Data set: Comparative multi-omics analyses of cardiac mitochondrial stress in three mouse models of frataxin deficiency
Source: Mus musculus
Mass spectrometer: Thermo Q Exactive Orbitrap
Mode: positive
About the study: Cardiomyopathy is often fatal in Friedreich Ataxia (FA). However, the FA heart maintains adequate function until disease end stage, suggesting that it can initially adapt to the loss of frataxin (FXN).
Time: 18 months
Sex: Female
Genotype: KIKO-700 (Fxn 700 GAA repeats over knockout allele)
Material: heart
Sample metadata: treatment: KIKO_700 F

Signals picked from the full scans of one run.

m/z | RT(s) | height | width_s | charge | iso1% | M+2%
84.044 | 630 | 3.2e6 | 9 | - | - | -
751.096 | 630 | 2.0e6 | 14 | 1 | 22 | 32
81.045 | 630 | 1.3e6 | 25 | - | - | -
130.045 | 630 | 9.9e5 | 8 | - | - | -
643.108 | 630 | 8.1e5 | 12 | - | - | -
102.128 | 630 | 4.3e5 | 232 | - | - | -
127.019 | 631 | 2.1e6 | 16 | - | - | -
147.069 | 631 | 1.2e6 | 13 | - | - | -
648.138 | 631 | 6.3e5 | 13 | - | - | -
147.086 | 631 | 5.2e5 | 19 | - | - | -
522.121 | 632 | 6.6e6 | 13 | 1 | 13 | 11
148.074 | 632 | 3.0e6 | 16 | - | - | -
101.071 | 632 | 1.8e6 | 9 | - | - | -
772.151 | 632 | 1.5e6 | 13 | 1 | 24 | 25
272.091 | 632 | 1.4e6 | 13 | - | - | -
897.166 | 632 | 9.1e5 | 14 | 1 | 40 | 35
397.106 | 632 | 7.6e5 | 12 | - | - | -
649.132 | 632 | 6.3e5 | 11 | 1 | 12 | -
114.069 | 632 | 5.4e5 | 22 | - | - | -
147.077 | 633 | 3.8e8 | 16 | 1 | 0 | 1
130.050 | 633 | 1.2e8 | 16 | 1 | 5 | 1
148.080 | 633 | 2.2e7 | 16 | 1 | 2 | 1
171.076 | 633 | 1.1e7 | 15 | 1 | 8 | -
126.015 | 633 | 1.0e6 | 15 | - | - | -
126.032 | 633 | 4.5e5 | 16 | - | - | -
84.044 | 634 | 3.1e6 | 11 | 1 | 5 | -
647.136 | 634 | 2.7e6 | 14 | - | - | -
104.071 | 634 | 2.3e6 | 11 | 1 | 7 | -
136.062 | 637 | 2.1e6 | 16 | - | - | -
371.316 | 638 | 1.2e6 | 130 | - | - | -
171.149 | 639 | 1.5e6 | 493 | - | - | -
293.146 | 640 | 1.2e6 | 10 | 1 | 12 | -
133.061 | 640 | 1.2e6 | 4 | - | - | -
247.167 | 640 | 5.4e5 | 261 | - | - | -
130.159 | 641 | 7.3e5 | 49 | - | - | -
81.045 | 643 | 1.0e6 | 5 | - | - | -
76.039 | 643 | 8.5e5 | 5 | - | - | -
169.059 | 643 | 4.2e5 | 12 | - | - | -
104.071 | 644 | 2.2e6 | 11 | - | - | -
118.086 | 644 | 1.9e6 | 17 | - | - | -
168.044 | 644 | 1.2e6 | 16 | - | - | -
133.061 | 645 | 6.1e6 | 6 | - | - | -
76.039 | 646 | 4.4e6 | 5 | - | - | -
309.129 | 646 | 1.1e6 | 16 | 1 | 15 | -
220.118 | 646 | 1.1e6 | 11 | 1 | 10 | -
73.789 | 646 | 5.5e5 | 10 | - | - | -
206.078 | 646 | 4.8e5 | 36 | 1 | 10 | -
789.132 | 647 | 5.5e5 | 12 | 1 | 36 | 10
148.080 | 649 | 4.1e6 | 9 | - | - | -
194.085 | 649 | 7.1e5 | 18 | 1 | 10 | -
664.117 | 650 | 1.9e7 | 12 | 1 | 24 | 6
133.061 | 650 | 8.4e6 | 7 | 1 | 4 | -
73.789 | 650 | 8.5e5 | 9 | - | - | -
212.095 | 651 | 1.5e7 | 15 | - | - | -
122.081 | 651 | 5.6e6 | 6 | - | - | -
118.061 | 651 | 5.0e6 | 15 | 1 | 3 | -
332.562 | 651 | 2.4e6 | 11 | 2 | 22 | -
198.089 | 651 | 1.1e6 | 15 | 1 | 6 | -
686.100 | 652 | 6.5e5 | 12 | 1 | 22 | -
123.055 | 654 | 6.6e6 | 37 | 1 | 7 | -
156.077 | 655 | 7.3e6 | 12 | - | - | -
76.039 | 655 | 6.5e6 | 13 | 1 | 2 | -
227.114 | 655 | 4.0e6 | 11 | 1 | 10 | -
213.099 | 655 | 1.1e6 | 15 | - | - | -
132.077 | 656 | 1.1e7 | 9 | - | - | -
216.063 | 656 | 3.0e6 | 13 | 1 | 6 | 1
117.066 | 656 | 7.9e5 | 16 | - | - | -
171.113 | 656 | 7.1e5 | 33 | - | - | -
214.091 | 656 | 6.0e5 | 16 | - | - | -
118.086 | 657 | 2.2e6 | 7 | - | - | -
104.071 | 657 | 1.1e6 | 13 | - | - | -
81.045 | 657 | 1.1e6 | 17 | - | - | -
426.048 | 657 | 8.4e5 | 6 | 1 | 13 | -
261.145 | 658 | 1.3e7 | 10 | 1 | 11 | 1
399.145 | 658 | 4.2e6 | 12 | 1 | 15 | 4
106.050 | 658 | 2.6e6 | 12 | 1 | 4 | -
198.085 | 658 | 4.2e5 | 7 | - | - | -
559.159 | 660 | 1.8e6 | 11 | 1 | 19 | 5
370.053 | 660 | 9.9e5 | 21 | - | - | -
113.071 | 660 | 6.7e5 | 6 | - | - | -
130.159 | 661 | 6.3e5 | 18 | - | - | -
200.103 | 661 | 5.2e5 | 15 | 1 | 9 | -
116.071 | 661 | 4.5e5 | 82 | - | - | -
177.101 | 662 | 4.5e5 | 16 | 1 | 6 | -
176.103 | 663 | 4.2e7 | 15 | 1 | 7 | 1
159.077 | 663 | 1.3e7 | 15 | 1 | 6 | 1
113.071 | 663 | 7.5e5 | 12 | 1 | 6 | -
260.135 | 663 | 6.6e5 | 18 | - | - | -
348.071 | 666 | 1.1e8 | 13 | 1 | 10 | 2
666.133 | 666 | 5.2e6 | 14 | 1 | 24 | 6
695.134 | 666 | 4.5e6 | 12 | 1 | 25 | 6
148.080 | 666 | 5.6e5 | 18 | - | - | -
136.062 | 667 | 4.2e6 | 88 | - | - | -
348.093 | 668 | 6.7e5 | 14 | - | - | -
184.067 | 668 | 6.6e5 | 10 | - | - | -
531.137 | 669 | 4.0e6 | 11 | 1 | 16 | 4
81.045 | 669 | 9.0e5 | 10 | - | - | -
184.074 | 671 | 9.4e7 | 13 | 1 | 5 | 1
270.064 | 671 | 4.6e5 | 16 | 1 | 8 | -
367.140 | 672 | 1.1e6 | 11 | 1 | 13 | -
